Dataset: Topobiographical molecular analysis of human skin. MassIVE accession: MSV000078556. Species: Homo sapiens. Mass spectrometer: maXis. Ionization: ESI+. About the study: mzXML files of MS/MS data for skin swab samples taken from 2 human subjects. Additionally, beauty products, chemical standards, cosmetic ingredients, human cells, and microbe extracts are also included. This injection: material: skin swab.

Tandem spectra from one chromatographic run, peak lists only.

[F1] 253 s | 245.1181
mz,intensity
95.086,77
99.049,85
106.066,88
125.096,92
139.119,100
153.090,85
158.965,88
174.062,85
181.152,85
182.159,85
229.034,88
229.215,88
235.125,88
236.098,81

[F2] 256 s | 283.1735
mz,intensity
107.050,100
108.050,7
114.099,4
122.106,5
147.081,7
171.108,4
179.012,4
189.127,19
190.127,6
215.198,4
229.161,5
240.233,7
245.146,6
265.250,5

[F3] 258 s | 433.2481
mz,intensity
97.026,4
171.098,10
189.111,8
227.128,60
228.130,12
245.138,38
246.142,9
295.230,9
319.118,5
355.195,5
397.221,27
414.226,5
415.234,100
416.236,18

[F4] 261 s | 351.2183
mz,intensity
135.080,7
161.103,6
175.120,8
215.108,6
223.032,6
223.172,6
237.221,6
273.140,6
309.150,6
310.662,6
327.158,8
336.255,6
349.197,11
351.215,100

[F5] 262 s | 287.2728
mz,intensity
103.073,5
105.103,7
106.049,4
117.090,4
135.120,6
164.163,5
200.097,5
226.218,100
227.221,9
240.233,12
270.241,16
271.246,7
285.271,6
287.269,76

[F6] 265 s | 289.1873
mz,intensity
91.057,16
105.069,16
107.083,8
133.102,9
147.125,7
189.165,23
190.170,12
207.171,18
229.992,8
253.161,34
258.193,8
271.171,100
272.174,14
273.167,10

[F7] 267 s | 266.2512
mz,intensity
95.049,47
95.086,56
97.065,44
110.067,53
123.120,62
136.077,96
151.110,51
214.007,47
233.120,49
235.234,51
248.235,100
249.213,87
264.113,47
264.229,89

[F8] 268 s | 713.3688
mz,intensity
127.039,8
135.028,29
145.052,11
243.044,22
255.235,12
261.060,100
262.063,18
279.070,18
405.101,52
423.112,28
424.115,13
441.122,24
442.133,10
542.504,9

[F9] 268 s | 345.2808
mz,intensity
106.037,6
144.080,4
146.087,4
163.075,4
175.149,4
226.215,100
227.218,17
228.225,11
234.226,4
245.230,5
304.116,5
309.206,4
327.253,4
343.193,7

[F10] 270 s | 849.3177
mz,intensity
219.020,17
237.031,21
261.029,42
279.039,27
293.177,18
294.179,13
311.188,12
321.046,21
473.244,29
635.285,17
689.343,11
738.429,10
807.990,12
849.312,100

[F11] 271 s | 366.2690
mz,intensity
126.054,21
130.052,21
139.063,19
144.006,18
159.070,19
167.077,20
173.048,21
229.205,20
281.076,21
309.206,20
324.332,19
348.252,100
349.256,25
364.315,19

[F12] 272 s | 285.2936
mz,intensity
106.084,11
115.091,11
121.974,10
123.114,10
178.071,13
191.174,11
203.177,12
209.117,11
226.107,11
229.221,10
240.232,100
241.228,19
243.233,20
252.121,12

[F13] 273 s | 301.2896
mz,intensity
107.049,5
155.039,4
171.118,4
183.172,5
225.157,4
240.232,100
241.235,27
254.247,25
266.245,4
274.120,4
283.170,4
299.285,4
299.317,4
301.286,18

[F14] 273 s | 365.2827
mz,intensity
126.053,11
148.125,6
166.064,6
199.153,5
240.236,5
247.126,6
262.213,23
263.210,7
307.270,10
320.139,6
326.049,5
348.251,10
363.219,7
365.278,100

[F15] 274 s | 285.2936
mz,intensity
94.078,16
95.045,16
95.086,16
101.058,17
106.084,22
173.103,19
178.064,22
185.155,16
188.995,18
197.149,17
240.232,100
241.233,46
247.243,17
264.199,16

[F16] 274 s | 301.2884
mz,intensity
96.054,3
117.075,3
133.076,3
184.134,3
236.239,3
239.206,3
240.232,100
241.235,11
242.239,4
243.251,3
254.250,7
258.251,4
276.152,3
301.285,28

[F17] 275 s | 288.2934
mz,intensity
106.045,1
106.087,4
123.114,2
141.957,2
162.073,1
173.004,1
245.077,1
246.084,3
254.247,6
271.169,2
272.257,8
273.186,3
286.290,2
288.290,100

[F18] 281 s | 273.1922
mz,intensity
109.101,8
123.115,16
125.095,8
133.103,7
135.120,11
156.123,7
189.132,9
189.158,7
217.197,14
229.995,7
245.194,11
257.251,10
271.228,8
273.188,100

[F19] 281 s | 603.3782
mz,intensity
225.169,12
250.257,15
280.268,25
291.210,13
298.273,22
311.223,9
313.180,100
314.187,25
316.285,77
317.281,11
430.215,10
600.265,14
601.420,10
603.384,15

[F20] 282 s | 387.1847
mz,intensity
101.064,10
103.054,10
105.069,100
106.090,9
121.065,22
127.038,10
128.082,11
129.054,18
147.067,11
167.052,9
196.101,10
231.130,11
250.114,9
344.187,9

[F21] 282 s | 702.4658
mz,intensity
250.252,19
260.235,9
267.122,5
280.262,31
281.272,6
288.286,6
298.274,15
299.283,7
316.284,100
317.286,30
388.210,7
409.164,6
561.665,6
597.248,5

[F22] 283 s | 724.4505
mz,intensity
250.152,12
278.251,9
280.269,16
288.284,10
316.290,18
339.149,10
339.262,10
368.228,9
369.191,10
393.243,10
409.161,100
410.168,38
427.152,10
585.154,9

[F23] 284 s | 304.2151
mz,intensity
119.086,9
121.100,18
127.114,9
133.014,10
147.119,15
173.135,9
202.144,9
218.072,9
221.190,9
262.099,9
267.175,32
268.177,15
285.188,100
286.192,14

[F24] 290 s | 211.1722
mz,intensity
99.044,18
105.071,10
107.085,15
119.085,17
125.096,13
133.103,27
135.117,100
141.091,24
151.111,11
153.127,13
155.108,10
175.148,60
176.153,21
193.158,22

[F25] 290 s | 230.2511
mz,intensity
111.081,7
117.932,6
123.076,11
179.116,7
181.954,6
191.064,7
193.156,6
221.112,7
230.248,100

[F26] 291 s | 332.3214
mz,intensity
98.983,30
130.999,19
149.019,23
149.060,100
150.074,18
167.067,19
176.993,18
189.129,18
214.164,21
223.092,18
226.011,23
246.022,18
270.281,29
316.287,21

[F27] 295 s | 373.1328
mz,intensity
107.018,31
118.051,33
168.012,29
183.032,49
211.023,100
247.077,30
254.068,43
272.064,38
275.109,29
283.060,54
297.077,38
343.078,42
355.218,31
371.306,33

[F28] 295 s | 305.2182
mz,intensity
97.099,6
123.078,5
125.058,4
171.121,5
217.199,5
237.095,6
269.196,8
285.277,5
287.204,100
287.317,5
288.207,23
289.204,12
296.153,6
303.194,16

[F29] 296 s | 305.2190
mz,intensity
107.088,3
121.100,4
147.115,3
205.189,4
223.197,4
253.213,6
259.207,4
269.191,4
271.222,3
286.273,4
287.203,100
288.206,22
289.200,9
303.193,12

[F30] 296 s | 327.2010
mz,intensity
98.098,7
108.092,7
127.110,6
139.040,7
194.088,8
197.094,8
235.171,7
247.086,7
251.200,7
267.263,11
285.279,36
301.162,7
303.288,10
327.196,100

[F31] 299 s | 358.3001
mz,intensity
115.089,29
116.073,17
119.084,19
144.076,17
155.108,19
163.075,100
169.080,18
189.162,17
201.128,23
219.171,18
226.220,23
299.219,87
300.229,31
323.234,22

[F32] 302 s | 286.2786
mz,intensity
109.102,4
117.089,3
123.115,4
155.108,4
169.124,3
197.191,4
238.251,17
239.267,2
250.253,6
251.254,3
266.151,2
267.194,3
268.264,100
269.267,16

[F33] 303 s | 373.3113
mz,intensity
102.056,5
120.065,7
123.085,4
217.124,4
221.159,4
254.248,100
255.249,24
256.251,9
312.230,5
323.249,4
327.301,5
356.274,4
370.299,5
371.307,5

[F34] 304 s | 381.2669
mz,intensity
101.046,52
110.074,91
141.115,86
145.099,52
147.120,57
147.989,45
171.139,52
184.080,64
209.152,57
213.115,55
225.151,59
275.079,52
329.201,59
379.247,100

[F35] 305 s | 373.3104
mz,intensity
95.084,11
123.045,6
135.081,6
161.012,6
193.120,7
203.101,6
254.248,100
255.252,18
275.706,6
278.174,6
338.272,7
356.278,9
360.211,6
373.306,41

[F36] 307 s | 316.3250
mz,intensity
105.032,13
135.078,8
142.161,7
149.056,12
153.129,8
167.106,8
233.068,8
240.268,7
282.174,8
282.280,19
296.221,10
299.233,9
300.292,30
316.322,100

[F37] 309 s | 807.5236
mz,intensity
119.084,10
133.098,6
233.075,7
268.262,18
335.303,30
336.310,6
389.262,6
393.309,100
394.310,41
395.213,6
415.220,7
437.192,18
438.200,7
439.199,7

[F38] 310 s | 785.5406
mz,intensity
268.264,79
269.268,19
270.269,2
371.327,100
372.328,31
373.330,4
437.195,4

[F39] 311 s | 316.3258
mz,intensity
105.029,52
106.051,67
106.084,38
121.106,52
123.081,40
124.119,38
138.139,44
149.059,100
195.009,40
211.204,44
267.193,44
281.100,42
298.246,35
305.157,38

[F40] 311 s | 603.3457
mz,intensity
125.096,23
227.130,41
228.130,18
288.290,8
397.221,47
398.225,20
415.235,100
416.235,27
549.308,11
567.312,42
568.317,14
585.327,44
586.329,13
601.338,8

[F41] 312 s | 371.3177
mz,intensity
122.031,8
135.076,8
135.113,4
161.133,5
179.102,4
251.232,4
267.264,4
268.264,100
269.266,28
335.221,9
337.226,4
352.208,5
354.259,5
369.224,5

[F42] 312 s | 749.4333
mz,intensity
124.051,8
142.071,7
170.090,9
214.936,8
227.100,9
238.134,7
285.188,7
339.178,8
379.038,8
437.193,100
438.199,40
439.264,7
455.228,9
629.243,7

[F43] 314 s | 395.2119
mz,intensity
101.058,9
105.033,36
106.036,13
129.056,8
145.108,8
151.116,8
167.075,8
177.091,100
178.094,24
201.109,16
202.112,13
273.172,22
363.839,8
370.230,9

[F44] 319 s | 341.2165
mz,intensity
105.032,5
109.101,3
117.068,3
121.101,6
141.953,4
155.101,3
163.073,3
163.148,3
214.048,3
236.083,4
249.232,3
317.196,4
324.289,4
341.212,100

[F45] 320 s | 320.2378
mz,intensity
134.110,11
151.073,12
151.148,8
161.047,8
194.121,8
199.092,10
203.098,7
252.864,8
273.219,13
279.187,8
296.125,8
301.219,100
302.223,26
303.228,11

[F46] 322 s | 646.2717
mz,intensity
105.034,5
149.059,31
150.064,3
267.047,3
315.123,11
316.123,6
332.149,3
335.222,3
337.105,100
644.334,3

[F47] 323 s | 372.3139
mz,intensity
149.061,15
155.106,3
201.151,4
211.205,3
268.262,8
269.269,3
275.201,4
293.209,5
313.237,14
314.245,6
321.245,4
339.252,5
370.267,3
372.311,100

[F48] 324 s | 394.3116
mz,intensity
110.071,29
123.039,4
156.077,18
207.098,4
214.028,4
215.143,4
239.089,4
277.144,4
290.114,5
315.241,7
348.297,13
364.196,4
376.297,5
394.306,100

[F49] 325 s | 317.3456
mz,intensity
105.033,26
107.040,10
143.111,13
149.060,100
150.064,18
151.068,13
175.036,12
186.098,10
190.167,13
193.170,10
232.126,12
253.123,11
267.158,10
277.215,10

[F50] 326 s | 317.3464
mz,intensity
109.100,18
121.099,15
141.162,15
147.121,15
149.060,100
150.063,17
184.056,12
195.139,13
219.102,15
263.239,15
270.087,12
279.190,13
298.316,15
315.191,15

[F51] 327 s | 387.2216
mz,intensity
105.068,8
107.052,9
119.049,9
119.090,8
123.081,8
148.085,12
163.075,9
191.107,100
192.111,21
237.150,61
238.155,15
252.113,11
282.275,19
385.232,31

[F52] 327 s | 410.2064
mz,intensity
116.059,18
121.096,17
139.119,18
217.113,17
228.126,17
233.126,18
237.224,17
243.090,17
251.125,29
291.151,17
365.319,17
373.270,17
407.276,25
410.203,100

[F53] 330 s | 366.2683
mz,intensity
114.059,5
119.091,4
139.117,3
144.101,5
149.134,4
158.081,8
177.139,4
280.191,6
304.218,5
323.166,4
348.253,32
349.256,10
364.297,5
366.264,100

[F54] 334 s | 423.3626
mz,intensity
91.062,5
107.047,6
110.070,10
131.090,6
233.075,6
251.125,7
287.166,12
320.295,100
321.299,14
363.251,7
404.060,6
420.325,9
421.265,13
421.316,6

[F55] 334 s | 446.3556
mz,intensity
123.081,24
136.926,50
149.063,24
159.118,27
191.108,27
219.171,24
236.149,100
237.156,66
251.071,27
307.161,24
386.339,26
428.341,53
429.328,40
444.259,35

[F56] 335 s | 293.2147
mz,intensity
95.084,7
107.086,11
137.097,12
151.112,90
152.114,18
165.128,8
177.129,18
237.153,7
257.184,9
265.146,7
275.198,17
277.212,7
291.191,19
293.211,100

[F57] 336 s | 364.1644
mz,intensity
107.086,8
131.085,9
133.101,9
163.993,10
186.125,8
198.122,9
219.210,9
229.158,8
304.224,8
326.207,9
341.239,9
347.259,8
348.249,14
364.161,100

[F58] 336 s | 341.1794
mz,intensity
91.055,16
105.069,21
107.051,15
133.066,11
135.079,19
145.098,15
163.074,15
173.095,14
191.106,100
192.105,17
193.114,15
235.119,10
325.144,26
339.248,10

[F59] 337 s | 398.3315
mz,intensity
107.084,6
139.112,6
145.099,6
153.092,7
191.102,10
205.163,6
264.157,7
267.193,6
315.153,6
339.251,13
355.212,7
362.229,7
379.301,7
398.326,100

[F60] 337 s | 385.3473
mz,intensity
130.083,7
135.078,7
175.115,7
198.038,7
208.121,7
239.096,7
275.122,8
322.307,32
323.310,7
334.184,7
344.176,7
383.206,10
383.238,12
385.345,100

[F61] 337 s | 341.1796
mz,intensity
110.060,3
117.070,3
130.083,3
133.065,5
135.083,3
141.960,3
163.075,6
191.107,13
263.198,4
296.301,4
325.140,5
337.171,4
339.250,100
341.176,6

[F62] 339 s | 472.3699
mz,intensity
125.097,6
133.062,4
139.114,5
141.094,4
161.985,4
172.110,8
174.117,4
236.148,24
237.150,6
238.097,4
453.301,6
454.353,6
469.293,8
472.364,100

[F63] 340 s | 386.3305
mz,intensity
113.966,7
134.093,7
143.082,9
145.108,8
190.071,9
222.955,9
225.226,9
256.102,8
281.157,8
320.178,9
327.256,13
328.255,8
339.035,8
386.325,100

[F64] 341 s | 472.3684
mz,intensity
125.094,9
135.078,8
140.115,8
145.066,9
159.083,9
159.118,9
192.151,10
236.153,46
249.175,9
273.183,9
275.224,9
428.328,9
454.355,13
472.362,100

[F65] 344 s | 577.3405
mz,intensity
151.013,9
220.100,11
273.154,8
273.897,9
294.218,10
301.182,16
305.205,12
315.174,9
321.163,10
345.201,15
416.219,8
545.379,9
575.315,24
577.333,100

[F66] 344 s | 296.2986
mz,intensity
105.071,6
107.088,6
111.120,6
171.100,6
190.987,5
197.150,6
217.188,6
237.219,8
239.236,6
255.131,7
255.231,6
257.248,19
271.095,12
296.295,100

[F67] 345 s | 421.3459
mz,intensity
95.086,79
107.966,66
130.981,61
143.111,66
151.109,63
191.103,66
221.095,71
250.080,66
251.166,61
259.178,63
297.177,61
315.196,63
318.273,61
363.335,100

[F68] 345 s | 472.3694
mz,intensity
111.083,7
119.084,5
125.095,6
169.054,5
203.149,5
205.157,6
236.152,8
237.142,6
271.127,5
277.149,5
397.267,6
445.167,5
453.325,8
472.364,100

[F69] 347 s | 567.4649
mz,intensity
107.088,4
154.085,4
279.201,6
293.208,17
294.211,8
295.223,100
296.227,15
297.204,6
309.156,4
309.210,6
326.153,5
347.203,3
370.230,5
565.331,6

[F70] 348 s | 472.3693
mz,intensity
105.067,5
109.098,3
121.097,4
173.130,3
206.166,4
236.151,10
237.164,4
247.136,3
264.102,4
301.183,4
454.357,8
469.285,4
470.297,5
472.363,100

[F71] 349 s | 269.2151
mz,intensity
111.080,7
121.102,8
123.117,9
127.076,7
135.118,10
141.127,16
173.129,6
179.143,6
183.137,24
189.003,8
223.206,100
224.210,8
251.134,7
251.201,8

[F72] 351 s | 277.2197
mz,intensity
91.056,20
105.071,21
107.083,23
121.101,32
127.076,22
133.101,28
135.082,26
135.116,52
149.131,41
153.090,24
177.129,41
195.138,100
196.143,22
235.163,22

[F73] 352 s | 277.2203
mz,intensity
95.086,10
109.102,12
121.101,19
123.117,15
135.116,25
149.132,12
163.149,15
177.126,12
181.121,22
195.138,19
221.154,10
235.165,10
259.204,10
277.217,100

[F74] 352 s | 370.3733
mz,intensity
93.069,4
97.071,4
125.094,4
147.980,4
148.069,5
153.053,4
185.077,4
204.099,4
239.178,4
244.148,5
266.216,6
311.198,4
319.161,4
370.368,100

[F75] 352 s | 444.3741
mz,intensity
95.084,100
144.103,74
145.053,74
147.074,74
155.039,78
198.105,81
199.047,78
233.190,78
249.160,85
256.182,74
283.140,81
358.052,93
406.245,89
424.232,78

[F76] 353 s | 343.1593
mz,intensity
105.033,40
106.038,5
120.095,3
123.041,4
163.076,100
163.117,3
164.078,21
174.004,4
182.060,3
211.168,5
239.237,3
323.244,4
327.234,3
341.235,5

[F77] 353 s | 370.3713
mz,intensity
97.969,6
133.060,5
147.115,14
164.972,5
189.175,5
215.143,6
222.116,6
234.196,5
245.227,5
250.099,5
251.210,5
265.192,6
266.211,5
370.366,100

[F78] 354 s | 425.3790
mz,intensity
93.069,3
111.116,3
123.083,5
135.076,4
187.087,3
302.122,4
322.310,100
323.314,39
324.311,6
335.214,3
360.129,4
372.307,4
391.243,3
425.376,29

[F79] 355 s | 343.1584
mz,intensity
105.034,40
106.032,6
106.046,7
121.097,6
145.104,7
163.075,100
164.077,21
175.109,6
196.146,6
197.049,6
228.027,7
302.191,6
328.297,6
341.263,12

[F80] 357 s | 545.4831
mz,intensity
107.092,11
167.146,11
219.211,16
237.220,30
238.225,23
255.233,100
256.232,26
271.227,14
277.141,11
290.172,10
364.659,12
387.253,12
389.261,11
415.262,11

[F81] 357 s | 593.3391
mz,intensity
165.053,20
259.129,11
275.125,14
277.143,20
289.170,11
302.183,17
303.154,16
309.205,30
323.214,11
328.184,12
351.179,16
361.201,14
496.245,11
593.332,100

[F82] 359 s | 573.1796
mz,intensity
107.090,8
133.105,4
143.105,6
149.060,4
161.098,4
191.147,6
191.179,4
195.136,6
223.172,6
227.163,5
259.162,5
291.193,7
517.280,6
573.174,100

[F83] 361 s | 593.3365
mz,intensity
119.095,39
134.066,41
175.102,39
182.098,41
247.127,39
253.101,41
262.156,39
275.125,100
275.158,49
293.205,43
301.178,77
319.240,46
495.251,40
577.131,56

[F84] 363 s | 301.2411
mz,intensity
109.101,50
111.083,19
111.120,24
121.101,38
125.095,21
135.117,31
177.091,36
178.092,18
191.179,95
192.179,23
209.190,100
210.194,17
283.226,36
284.231,28

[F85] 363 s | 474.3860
mz,intensity
105.034,16
132.100,17
163.076,12
191.106,31
197.016,14
236.144,13
278.018,10
309.207,12
317.200,10
323.158,13
341.170,22
343.225,10
456.365,14
474.380,100

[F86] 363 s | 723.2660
mz,intensity
105.030,7
151.106,6
160.997,6
209.040,6
289.181,6
365.134,16
375.228,6
381.111,100
382.115,37
383.106,13
420.183,6
504.267,6
719.071,7
721.461,6

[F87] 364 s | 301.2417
mz,intensity
105.030,12
107.085,17
109.102,33
111.117,15
118.086,13
121.102,30
123.120,14
135.118,20
136.118,13
191.179,100
192.182,19
209.191,66
283.225,34
284.226,27

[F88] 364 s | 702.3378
mz,intensity
105.034,34
106.036,2
163.075,50
164.079,6
343.154,28
344.157,8
360.177,4
365.136,100

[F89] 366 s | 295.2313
mz,intensity
95.087,16
109.100,15
121.101,24
135.114,12
151.113,45
153.094,12
163.149,16
207.142,17
231.211,16
249.220,13
257.250,16
259.206,20
277.216,100
278.219,30

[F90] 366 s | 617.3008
mz,intensity
105.067,9
137.096,9
163.077,10
190.998,10
241.082,10
264.179,9
329.187,10
333.668,10
337.226,9
365.143,27
439.140,9
448.711,11
596.399,11
617.294,100

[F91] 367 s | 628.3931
mz,intensity
133.030,8
134.089,8
163.076,100
252.144,7
275.118,7
287.191,10
320.228,8
343.233,11
353.201,7
365.136,25
393.216,8
581.294,7
625.325,9
626.319,12
